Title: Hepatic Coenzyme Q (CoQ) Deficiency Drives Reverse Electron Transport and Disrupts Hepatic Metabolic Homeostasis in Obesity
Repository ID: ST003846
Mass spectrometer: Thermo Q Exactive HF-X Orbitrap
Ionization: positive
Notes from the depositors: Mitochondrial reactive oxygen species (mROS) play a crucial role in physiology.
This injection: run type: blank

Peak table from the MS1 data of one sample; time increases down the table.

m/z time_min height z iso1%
98.995 20.33 8.3e3 - -
147.992 20.33 6.0e3 - -
122.547 20.33 5.7e3 - -
130.123 20.36 6.7e3 - -
149.108 20.36 6.0e3 - -
380.921 20.39 6.3e3 - -
135.092 20.41 1.4e4 - -
139.972 20.41 1.3e4 - -
106.066 20.41 9.2e3 - -
344.985 20.41 5.9e3 - -
180.984 20.41 5.8e3 - -
421.335 20.41 5.5e3 - -
193.170 20.44 9.1e3 - -
99.092 20.44 8.0e3 - -
166.142 20.44 5.5e3 - -
277.201 20.47 6.3e3 - -
334.865 20.49 1.1e4 - -
88.024 20.49 1.1e4 - -
280.974 20.52 1.2e4 - -
217.163 20.52 9.8e3 - -
288.087 20.52 8.2e3 - -
204.901 20.52 8.1e3 - -
192.158 20.52 5.3e3 - -
166.134 20.55 1.0e4 - -
144.063 20.55 8.4e3 - -
271.098 20.55 7.8e3 - -
185.081 20.55 7.6e3 - -
325.143 20.55 7.3e3 - -
207.914 20.55 7.1e3 - -
165.010 20.55 6.1e3 - -
394.301 20.55 5.8e3 - -
404.834 20.57 8.0e3 - -
250.191 20.57 7.9e3 - -
193.144 20.60 8.3e3 - -
164.144 20.60 6.0e3 - -
109.076 20.63 7.6e3 - -
286.859 20.63 7.3e3 - -
281.090 20.63 6.7e3 - -
189.010 20.63 6.1e3 - -
256.976 20.63 5.8e3 - -
404.883 20.65 8.8e3 - -
195.149 20.65 7.8e3 - -
172.146 20.65 6.7e3 - -
374.858 20.67 1.1e4 - -
272.186 20.67 1.1e4 - -
142.998 20.67 6.4e3 - -
350.896 20.70 1.2e4 - -
180.940 20.70 8.9e3 - -
276.196 20.70 7.9e3 - -
283.263 20.70 6.5e3 - -
101.108 20.75 2.1e4 - -
87.092 20.75 9.8e3 - -
79.019 20.75 8.7e3 - -
117.091 20.75 7.1e3 - -
209.139 20.75 6.7e3 - -
385.254 20.75 6.0e3 - -
308.886 20.77 1.6e4 - -
351.158 20.77 7.4e3 - -
318.900 20.77 7.1e3 - -
203.184 20.77 6.7e3 - -
247.907 20.80 9.6e3 - -
101.985 20.83 8.1e3 - -
116.107 20.85 2.6e4 - -
140.033 20.85 1.1e4 - -
195.174 20.85 1.1e4 - -
155.143 20.85 5.3e3 - -
131.118 20.88 6.0e3 - -
242.054 20.91 1.1e4 - -
174.113 20.91 7.5e3 - -
256.976 20.91 7.4e3 - -
128.071 20.91 7.0e3 - -
225.196 20.91 6.1e3 - -
195.222 20.91 5.6e3 - -
322.134 20.91 5.5e3 - -
239.218 20.93 9.8e3 - -
212.986 20.93 6.9e3 - -
144.063 20.93 5.1e3 - -
143.118 20.96 1.8e4 - -
236.176 20.96 1.3e4 - -
178.903 20.96 8.4e3 - -
183.149 20.96 6.6e3 - -
122.547 20.99 8.0e3 - -
112.087 20.99 7.7e3 - -
191.018 20.99 7.1e3 - -
248.212 21.01 8.7e3 - -
409.183 21.01 8.3e3 - -
181.073 21.01 7.9e3 - -
189.010 21.01 5.5e3 - -
345.002 21.04 1.1e4 - -
450.844 21.04 1.0e4 - -
214.895 21.04 7.5e3 - -
116.053 21.04 7.3e3 - -
205.935 21.04 7.0e3 - -
99.971 21.07 1.3e4 - -
184.145 21.07 1.2e4 - -
121.029 21.07 7.2e3 - -
239.082 21.09 1.4e4 - -
222.884 21.09 6.1e3 - -
139.963 21.12 1.4e4 - -
180.102 21.12 7.8e3 - -
97.065 21.12 7.0e3 - -
86.061 21.12 6.2e3 - -
126.092 21.12 5.8e3 - -
273.973 21.14 8.3e3 - -
384.872 21.14 5.6e3 - -
196.145 21.17 1.5e4 - -
262.191 21.17 1.1e4 - -
434.812 21.17 1.0e4 - -
409.183 21.17 9.1e3 - -
380.922 21.17 8.9e3 - -
426.883 21.17 7.9e3 - -
152.107 21.19 8.9e3 - -
238.191 21.19 7.1e3 - -
252.207 21.19 6.8e3 - -
198.185 21.19 6.6e3 - -
85.077 21.22 1.4e4 - -
219.112 21.22 9.2e3 - -
372.231 21.22 9.2e3 - -
187.999 21.22 9.0e3 - -
280.887 21.24 1.1e4 - -
235.077 21.24 1.1e4 - -
550.629 21.24 7.5e3 - -
165.102 21.24 7.4e3 - -
250.191 21.24 6.3e3 - -
108.081 21.26 1.2e4 - -
172.146 21.26 8.3e3 - -
260.906 21.26 6.7e3 - -
134.997 21.29 7.7e3 - -
196.927 21.34 8.9e3 - -
182.129 21.34 7.4e3 - -
130.087 21.37 8.6e3 - -
115.964 21.42 9.5e3 - -
193.144 21.42 9.2e3 - -
153.101 21.42 6.9e3 - -
204.994 21.42 6.6e3 - -
182.190 21.42 6.6e3 - -
103.132 21.47 1.3e4 - -
118.123 21.47 1.1e4 - -
362.824 21.47 9.1e3 - -
245.928 21.47 8.2e3 - -
338.863 21.47 6.3e3 - -
291.968 21.49 1.5e4 - -
184.003 21.49 1.1e4 - -
189.020 21.49 1.1e4 - -
202.000 21.49 8.9e3 - -
161.107 21.49 8.4e3 - -
173.939 21.49 6.2e3 - -
159.010 21.52 1.1e4 - -
92.038 21.52 8.7e3 - -
252.207 21.52 8.1e3 - -
327.945 21.52 7.5e3 - -
229.202 21.52 6.3e3 - -
410.851 21.57 1.2e4 - -
321.914 21.57 9.6e3 - -
144.033 21.59 1.0e4 - -
224.176 21.59 8.1e3 - -
88.024 21.59 8.1e3 - -
220.914 21.61 1.0e4 - -
207.149 21.61 9.8e3 - -
363.924 21.61 9.2e3 - -
165.010 21.61 7.8e3 - -
140.033 21.64 2.8e4 - -
341.872 21.64 2.7e4 - -
122.980 21.64 2.2e4 - -
239.032 21.64 1.6e4 - -
140.986 21.64 1.1e4 - -
399.347 21.64 1.0e4 - -
235.200 21.64 9.6e3 - -
101.108 21.64 9.2e3 - -
231.981 21.64 8.4e3 - -
390.259 21.64 8.3e3 - -
348.840 21.64 8.3e3 - -
550.629 21.64 7.3e3 - -
339.874 21.66 2.3e4 - -
175.039 21.66 2.2e4 - -
268.971 21.66 2.2e4 - -
209.915 21.66 1.6e4 - -
148.989 21.66 1.3e4 - -
396.873 21.66 1.2e4 - -
429.369 21.66 1.1e4 - -
444.827 21.66 9.8e3 - -
139.963 21.66 7.5e3 - -
394.875 21.68 2.3e4 - -
356.901 21.68 2.2e4 - -
276.934 21.68 2.1e4 - -
360.897 21.68 1.4e4 - -
216.028 21.68 1.2e4 - -
186.025 21.68 9.4e3 - -
178.992 21.68 8.5e3 - -
227.926 21.68 8.2e3 - -
268.965 21.68 7.5e3 - -
323.129 21.68 7.3e3 - -
117.114 21.71 2.1e4 - -
278.932 21.71 2.0e4 - -
209.150 21.71 1.7e4 - -
211.913 21.71 1.5e4 - -
429.281 21.71 1.0e4 - -
367.864 21.71 8.7e3 - -
215.012 21.71 8.5e3 - -
358.899 21.73 2.8e4 - -
